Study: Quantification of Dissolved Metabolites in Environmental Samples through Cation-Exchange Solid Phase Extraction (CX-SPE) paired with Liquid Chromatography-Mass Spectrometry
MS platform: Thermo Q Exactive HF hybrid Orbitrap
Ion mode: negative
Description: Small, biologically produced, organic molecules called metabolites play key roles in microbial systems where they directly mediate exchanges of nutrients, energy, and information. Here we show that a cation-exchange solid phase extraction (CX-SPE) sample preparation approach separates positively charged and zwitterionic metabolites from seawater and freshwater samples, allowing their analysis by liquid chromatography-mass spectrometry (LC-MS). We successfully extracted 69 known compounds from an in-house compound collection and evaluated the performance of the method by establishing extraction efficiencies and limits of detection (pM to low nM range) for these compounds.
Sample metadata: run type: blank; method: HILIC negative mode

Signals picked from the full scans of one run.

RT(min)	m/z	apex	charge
2.07	274.109	9.8e4	-
2.07	222.114	9.3e4	-
2.07	74.024	8.1e4	-
2.07	202.051	7.5e4	-
2.07	420.171	6.8e4	-
2.09	129.055	3.4e5	-
2.09	150.001	2.2e5	-
2.09	179.034	2.2e5	-
2.09	147.044	1.7e5	-
2.09	172.040	1.6e5	-
2.09	271.044	1.5e5	-
2.09	189.113	1.5e5	-
2.09	138.438	1.3e5	-
2.09	61.003	1.2e5	-
2.09	182.082	1.0e5	-
2.10	238.109	2.7e5	-
2.10	144.056	2.7e5	-
2.10	193.018	2.3e5	-
2.10	96.056	2.3e5	-
2.10	154.014	1.9e5	-
2.10	174.078	1.7e5	-
2.10	134.071	1.7e5	-
2.10	259.098	1.6e5	-
2.10	216.089	1.5e5	-
2.10	542.717	1.5e5	-
2.10	121.040	1.3e5	-
2.10	197.006	1.3e5	-
2.10	141.055	1.3e5	-
2.10	178.087	1.1e5	-
2.10	260.094	9.6e4	-
2.10	104.024	9.4e4	-
2.10	473.284	9.0e4	-
2.10	190.051	7.8e4	-
2.10	174.092	7.8e4	-
2.10	231.067	7.1e4	-
2.10	148.062	6.9e4	-
2.10	223.098	6.3e4	-
2.12	66.009	3.5e5	-
2.12	212.020	2.7e5	-
2.12	172.991	2.3e5	-
2.12	155.035	9.5e4	-
2.13	181.025	3.2e5	-
2.13	132.867	8.7e4	-
2.13	155.017	7.6e4	-
2.13	223.061	5.6e4	-
2.15	304.066	2.6e5	-
2.15	186.113	1.1e5	-
2.15	145.029	8.5e4	-
2.15	274.040	5.4e4	-
2.15	283.630	4.5e4	-
2.16	131.071	2.5e5	-
2.16	228.034	2.4e5	-
2.16	215.028	1.1e5	-
2.16	168.996	5.8e4	-
2.16	136.942	5.6e4	-
2.18	119.049	3.2e5	-
2.18	210.041	3.1e5	1
2.18	196.007	2.8e5	-
2.18	151.039	2.8e5	-
2.18	214.145	2.2e5	-
2.18	392.973	2.1e5	-
2.18	140.071	2.0e5	-
2.18	125.006	2.0e5	-
2.18	396.080	1.9e5	-
2.18	151.092	1.8e5	-
2.18	120.045	1.3e5	-
2.18	219.058	1.2e5	-
2.18	336.390	1.1e5	-
2.18	198.114	9.6e4	-
2.18	168.103	7.9e4	-
2.18	91.039	6.5e4	-
2.19	196.025	2.8e5	-
2.19	336.403	1.6e5	-
2.19	224.985	1.0e5	-
2.19	61.036	9.7e4	-
2.19	136.076	8.1e4	-
2.19	117.034	7.0e4	-
2.19	107.049	6.4e4	-
2.19	173.061	6.2e4	-
2.19	115.003	6.1e4	-
2.21	110.024	1.6e5	-
2.21	203.002	1.1e5	-
2.21	252.067	1.1e5	-
2.21	133.059	7.8e4	-
2.21	258.114	7.7e4	-
2.21	179.038	7.5e4	-
2.21	188.071	6.8e4	-
2.23	136.051	3.5e5	-
2.23	173.082	3.1e5	-
2.23	110.035	3.1e5	-
2.23	122.060	2.6e5	-
2.23	136.040	2.5e5	-
2.23	124.051	2.5e5	-
2.23	111.055	2.3e5	-
2.23	137.060	1.9e5	-
2.23	97.040	1.8e5	-
2.23	134.072	1.7e5	-
2.23	234.077	1.7e5	-
2.23	67.029	1.5e5	-
2.23	141.019	1.5e5	-
2.23	123.067	1.5e5	-
2.23	202.051	1.2e5	-
2.23	133.040	1.2e5	-
2.23	200.094	1.2e5	-
2.23	277.109	1.2e5	-
2.23	153.055	1.1e5	-
2.23	100.960	1.1e5	-
2.23	160.062	1.1e5	-
2.23	176.072	1.0e5	-
2.23	85.040	9.6e4	-
2.23	246.078	9.1e4	-
2.23	107.037	8.3e4	-
2.23	304.120	8.2e4	-
2.23	126.030	8.0e4	-
2.23	218.082	7.6e4	-
2.23	164.083	7.6e4	-
2.23	155.960	7.6e4	-
2.23	290.104	7.5e4	-
2.23	232.518	7.4e4	-
2.23	234.114	7.3e4	-
2.23	180.066	7.3e4	-
2.23	266.068	6.8e4	-
2.23	122.071	6.6e4	-
2.23	124.040	6.5e4	-
2.23	269.104	5.8e4	-
2.23	237.090	5.4e4	-
2.23	291.125	5.2e4	-
2.24	96.959	3.6e5	-
2.24	65.997	2.9e5	-
2.24	185.082	2.7e5	-
2.24	179.071	2.3e5	-
2.24	155.071	2.1e5	-
2.24	222.077	2.1e5	-
2.24	174.970	2.1e5	-
2.24	160.076	1.9e5	-
2.24	195.506	1.9e5	-
2.24	201.113	1.8e5	-
2.24	174.056	1.8e5	-
2.24	227.093	1.8e5	-
2.24	199.098	1.7e5	-
2.24	269.083	1.6e5	-
2.24	180.052	1.6e5	-
2.24	303.034	1.6e5	-
2.24	137.035	1.6e5	-
2.24	167.034	1.5e5	-
2.24	215.093	1.5e5	-
2.24	254.071	1.5e5	-
2.24	236.093	1.5e5	-
2.24	197.024	1.5e5	-
2.24	240.034	1.5e5	-
2.24	115.039	1.4e5	-
2.24	195.066	1.4e5	-
2.24	152.071	1.4e5	-
2.24	125.035	1.3e5	-
2.24	219.033	1.3e5	-
2.24	230.083	1.3e5	-
2.24	252.090	1.2e5	-
2.24	225.077	1.2e5	-
2.24	151.076	1.2e5	-
2.24	189.022	1.2e5	-
2.24	201.077	1.2e5	-
2.24	96.044	1.1e5	-
2.24	167.071	1.1e5	-
2.24	135.056	1.0e5	-
2.24	146.035	9.9e4	-
2.24	127.076	9.8e4	-
2.24	250.109	9.7e4	-
2.24	229.051	9.3e4	-
2.24	186.056	9.2e4	-
2.24	213.056	8.7e4	-
2.24	261.078	8.5e4	-
2.24	126.055	8.3e4	-
2.24	177.022	8.3e4	-
2.24	248.093	8.3e4	-
2.24	192.103	8.2e4	-
2.24	139.076	7.8e4	-
2.24	242.050	7.7e4	-
2.24	262.073	7.6e4	-
2.24	180.103	7.3e4	-
2.24	240.089	7.3e4	-
2.24	217.108	7.2e4	-
2.24	280.120	7.0e4	-
2.24	292.120	7.0e4	-
2.24	245.082	6.6e4	-
2.24	247.098	6.4e4	-
2.24	333.135	6.4e4	-
2.24	317.140	6.1e4	-
2.24	139.051	6.0e4	-
2.24	212.002	5.6e4	-
2.24	227.717	5.6e4	-
2.26	123.044	3.5e5	-
2.26	226.109	3.0e5	-
2.26	200.129	2.6e5	-
2.26	187.097	2.5e5	-
2.26	127.039	2.5e5	-
2.26	192.066	2.5e5	-
2.26	206.082	2.4e5	-
2.26	94.029	2.2e5	-
2.26	244.098	2.2e5	-
2.26	178.051	2.1e5	-
2.26	215.526	2.0e5	-
2.26	181.050	2.0e5	-
2.26	149.045	2.0e5	-
2.26	280.029	1.9e5	-
2.26	169.050	1.7e5	-
2.26	295.123	1.6e5	-
2.26	125.060	1.5e5	-
2.26	183.067	1.5e5	-
2.26	241.145	1.5e5	-
2.26	234.533	1.3e5	-
2.26	208.020	1.3e5	-
2.26	217.060	1.3e5	-
2.26	289.109	1.2e5	-
2.26	168.066	1.2e5	-
2.26	113.060	1.2e5	-
2.26	210.078	1.2e5	-
2.26	164.035	1.1e5	-
2.26	185.045	1.1e5	-
2.26	211.061	1.1e5	-
2.26	111.044	1.1e5	-
2.26	97.065	1.0e5	-
2.26	139.039	9.8e4	-
2.26	172.097	9.7e4	-
2.26	303.125	9.6e4	-
2.26	209.046	9.3e4	-
2.26	208.098	9.2e4	-
2.26	99.044	9.2e4	-
2.26	319.120	9.0e4	-
2.26	242.104	8.3e4	-
2.26	196.098	8.3e4	-
2.26	158.047	8.2e4	-
2.26	108.045	8.1e4	-
2.26	241.072	8.1e4	-
2.26	276.125	8.0e4	-
2.26	148.076	8.0e4	-
2.26	191.002	7.8e4	-
2.26	151.051	7.6e4	-
2.26	315.125	7.3e4	-
2.26	264.089	7.3e4	-
2.26	165.022	7.2e4	-
2.26	109.029	7.1e4	-
2.26	124.076	6.8e4	-
2.26	252.125	6.6e4	-
2.26	243.088	6.5e4	-
2.26	317.104	6.4e4	-
2.26	301.109	6.3e4	-
2.26	290.141	5.9e4	-
2.26	265.073	5.4e4	-
2.26	138.055	5.3e4	-
2.27	87.044	3.3e5	-
2.27	392.110	3.1e5	1
2.27	170.004	2.8e5	-
2.27	437.108	2.7e5	-
2.27	272.025	2.0e5	-
2.27	275.130	1.6e5	-
2.27	205.025	1.0e5	-
2.27	170.082	9.9e4	-
2.27	156.066	8.6e4	-
2.27	289.145	7.3e4	-
2.27	183.005	6.9e4	-
2.27	146.061	6.3e4	-
2.29	129.055	2.6e5	-
2.29	203.093	8.3e4	-
2.30	98.948	2.2e5	-
2.30	214.002	1.9e5	-
2.32	112.998	7.6e4	-
2.32	61.998	7.1e4	-
2.32	99.055	5.9e4	-
2.33	117.055	2.7e5	-
2.33	334.033	9.2e4	-
2.33	76.987	8.6e4	-
2.33	165.078	8.1e4	-
2.33	152.046	7.1e4	-
2.33	164.046	6.6e4	-
2.33	137.027	6.5e4	-
2.33	268.063	5.9e4	-
2.33	120.019	5.7e4	-
2.33	117.045	5.7e4	-
2.33	138.030	5.4e4	-
2.33	212.019	4.9e4	-
2.33	165.040	4.6e4	-
2.33	96.969	4.3e4	-
2.35	122.035	3.4e5	-
2.35	175.062	2.6e5	-
2.35	162.067	2.6e5	-
2.35	95.024	2.4e5	-
2.35	135.067	1.9e5	-
2.35	116.025	1.8e5	-
2.35	108.019	1.7e5	-
2.35	149.046	1.7e5	-
2.35	202.073	1.1e5	-
2.35	225.089	1.1e5	-
2.35	156.056	9.5e4	-
2.35	204.089	7.5e4	-
2.35	109.051	7.3e4	-
2.35	158.072	7.1e4	-
2.35	135.031	6.8e4	-
2.35	106.980	6.8e4	-
2.35	243.100	6.4e4	-
2.35	188.094	6.4e4	-
2.35	230.105	6.1e4	-
2.35	117.928	6.0e4	-
2.35	227.105	5.7e4	-
2.35	211.074	5.6e4	-
2.35	176.057	5.5e4	-
2.35	200.057	5.2e4	-
2.35	147.030	5.0e4	-
2.35	137.046	4.5e4	-
2.35	179.057	4.3e4	-
2.37	166.093	4.6e4	-
2.38	119.034	7.4e4	-
2.38	162.019	4.5e4	-
2.38	229.145	4.3e4	-
2.38	178.054	4.2e4	-
2.40	254.013	2.4e5	-
2.40	227.129	1.2e5	-
2.42	61.004	4.7e4	-
2.42	215.010	4.4e4	-
2.43	171.029	1.1e5	-
2.43	133.991	8.7e4	-
2.43	128.034	7.1e4	-
2.43	168.963	6.5e4	-
2.45	213.015	2.8e5	-
2.46	151.006	3.1e5	-
2.46	79.956	2.8e5	-
2.46	217.007	1.5e5	-
2.46	241.018	1.1e5	-
2.46	110.939	6.4e4	-
2.46	126.904	4.7e4	-
2.48	420.171	7.1e4	-
2.48	147.019	5.1e4	-
2.48	227.710	4.2e4	-
2.49	89.013	1.7e5	-
2.49	183.067	1.3e5	-
2.49	119.024	1.2e5	-
2.49	156.056	1.0e5	-
2.49	248.055	9.1e4	-
2.49	142.040	8.1e4	-
2.49	115.029	7.7e4	-
2.49	191.094	6.9e4	-
2.49	174.067	6.7e4	-
2.49	150.030	5.8e4	-
2.49	230.105	5.5e4	-
2.49	154.014	5.3e4	-
2.49	137.046	5.1e4	-
2.49	419.187	4.9e4	-
2.49	170.046	4.6e4	-
2.49	207.050	4.2e4	-
2.49	79.029	4.2e4	-
2.51	102.055	8.1e4	-
2.51	108.021	5.3e4	-
2.51	243.088	4.8e4	-
2.51	211.280	4.2e4	-
2.52	163.007	6.9e4	-
2.54	101.035	4.2e4	-
2.56	170.061	5.7e4	-
2.57	156.996	2.6e5	-
2.57	174.954	5.4e4	-
2.57	190.054	4.4e4	-
2.59	194.906	1.3e5	-
2.59	261.114	7.6e4	-
2.59	232.925	7.1e4	-
2.60	196.065	9.0e4	-
2.60	312.012	7.0e4	-
2.65	61.027	5.2e4	-
2.65	286.913	5.0e4	-
2.65	111.008	4.7e4	-
2.65	154.998	4.6e4	-
2.67	272.019	1.5e5	-
2.67	188.939	8.2e4	-
2.67	210.932	6.5e4	-
2.68	208.935	1.4e5	-
2.68	215.002	1.3e5	-
2.68	242.013	7.5e4	-
2.68	235.954	6.2e4	-
2.68	146.965	5.2e4	-
2.70	144.045	7.9e4	-
2.70	181.017	4.9e4	-
2.71	108.056	2.6e5	-
2.71	177.078	2.1e5	-
2.71	149.046	1.9e5	-
2.71	134.071	1.7e5	-
2.71	121.040	1.6e5	-
2.71	123.067	1.5e5	-
2.71	116.024	1.3e5	-
2.71	161.083	1.3e5	-
2.71	162.078	1.2e5	-
2.71	190.073	1.2e5	-
2.71	174.078	1.1e5	-
2.71	161.046	1.0e5	-
2.71	160.062	9.2e4	-
2.71	156.056	8.9e4	-
2.71	186.990	8.0e4	-
2.71	79.029	7.8e4	-
2.71	188.057	6.9e4	-
2.71	147.031	6.5e4	-
2.71	150.030	6.0e4	-
2.71	191.057	5.5e4	-
2.71	146.047	4.6e4	-
2.71	115.050	4.3e4	-
